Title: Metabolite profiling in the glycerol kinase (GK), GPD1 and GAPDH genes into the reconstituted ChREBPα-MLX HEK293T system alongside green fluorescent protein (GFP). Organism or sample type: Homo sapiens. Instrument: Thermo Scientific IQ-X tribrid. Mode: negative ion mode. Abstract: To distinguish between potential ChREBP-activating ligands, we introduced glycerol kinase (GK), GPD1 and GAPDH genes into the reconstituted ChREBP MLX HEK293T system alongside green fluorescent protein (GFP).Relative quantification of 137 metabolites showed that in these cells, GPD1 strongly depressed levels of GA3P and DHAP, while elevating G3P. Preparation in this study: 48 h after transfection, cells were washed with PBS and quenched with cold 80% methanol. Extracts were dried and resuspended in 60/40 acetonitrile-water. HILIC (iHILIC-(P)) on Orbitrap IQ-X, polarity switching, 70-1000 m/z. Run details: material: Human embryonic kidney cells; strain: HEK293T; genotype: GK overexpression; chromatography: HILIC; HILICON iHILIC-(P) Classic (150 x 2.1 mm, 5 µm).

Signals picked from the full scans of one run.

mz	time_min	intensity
395.163	2.86	4.7e4
256.059	2.86	4.4e4
409.128	2.86	2.6e4
468.198	2.86	2.6e4
168.073	2.86	2.0e4
88.043	2.86	1.6e4
240.085	2.88	4.1e4
266.084	2.88	3.7e4
444.203	2.88	1.4e4
155.035	2.88	1.3e4
303.081	2.91	2.3e4
190.076	2.91	1.4e4
322.077	2.94	7.7e4
196.028	2.94	6.9e4
146.966	2.94	6.3e4
346.015	2.94	3.4e4
165.042	2.94	2.8e4
96.977	2.94	2.7e4
316.739	2.94	2.4e4
162.940	2.94	2.1e4
319.055	2.94	2.0e4
321.080	2.94	1.9e4
275.049	2.94	1.5e4
273.076	2.94	1.3e4
231.068	2.96	1.6e4
85.029	3.06	5.1e4
227.067	3.11	8.3e4
192.998	3.11	1.2e4
111.020	3.14	1.3e5
263.044	3.14	1.3e4
89.019	3.16	7.2e4
281.089	3.19	1.3e4
87.009	3.26	1.2e5
257.078	3.31	2.1e4
187.031	3.34	3.9e4
317.124	3.34	2.0e4
187.046	3.43	1.3e5
287.093	3.43	1.6e4
71.014	3.46	1.8e5
316.120	3.46	1.4e5
437.213	3.46	1.1e5
89.016	3.46	7.4e4
101.061	3.46	7.1e4
115.021	3.46	6.6e4
155.035	3.46	1.7e4
127.015	3.46	1.4e4
292.035	3.46	1.3e4
475.169	3.48	3.5e4
89.042	3.51	2.0e4
212.007	3.53	8.6e4
250.996	3.53	3.4e4
315.124	3.56	3.7e4
459.195	3.56	2.9e4
249.063	3.56	2.7e4
438.217	3.56	2.6e4
218.091	3.56	1.9e4
89.019	3.58	1.4e5
187.032	3.58	5.4e4
434.214	3.58	3.6e4
188.049	3.58	1.5e4
186.036	3.58	1.5e4
447.138	3.63	1.8e4
429.190	3.63	1.3e4
195.811	3.65	1.2e4
90.030	3.68	6.2e4
298.989	3.68	3.5e4
422.112	3.68	2.7e4
114.024	3.68	2.2e4
925.742	3.68	1.8e4
89.038	3.70	2.2e4
255.088	3.70	1.9e4
163.040	3.70	1.4e4
288.089	3.72	6.6e4
279.068	3.72	1.6e4
90.030	3.75	7.2e4
186.923	3.75	2.5e4
300.112	3.75	1.9e4
342.833	3.75	1.4e4
71.014	3.77	1.3e5
89.031	3.77	6.8e4
89.029	3.80	1.5e5
187.049	3.80	1.2e5
89.033	3.80	6.2e4
92.032	3.80	2.6e4
217.012	3.80	2.1e4
212.508	3.80	2.0e4
188.920	3.80	1.7e4
187.052	3.82	4.6e4
89.034	3.82	4.3e4
169.062	3.82	3.7e4
270.975	3.82	2.2e4
201.038	3.85	2.1e4
72.993	3.85	1.5e4
71.014	3.87	1.8e5
187.050	3.87	1.1e5
89.247	3.87	4.3e4
88.802	3.87	3.8e4
126.031	3.87	2.3e4
256.093	3.87	1.3e4
74.025	3.89	8.6e4
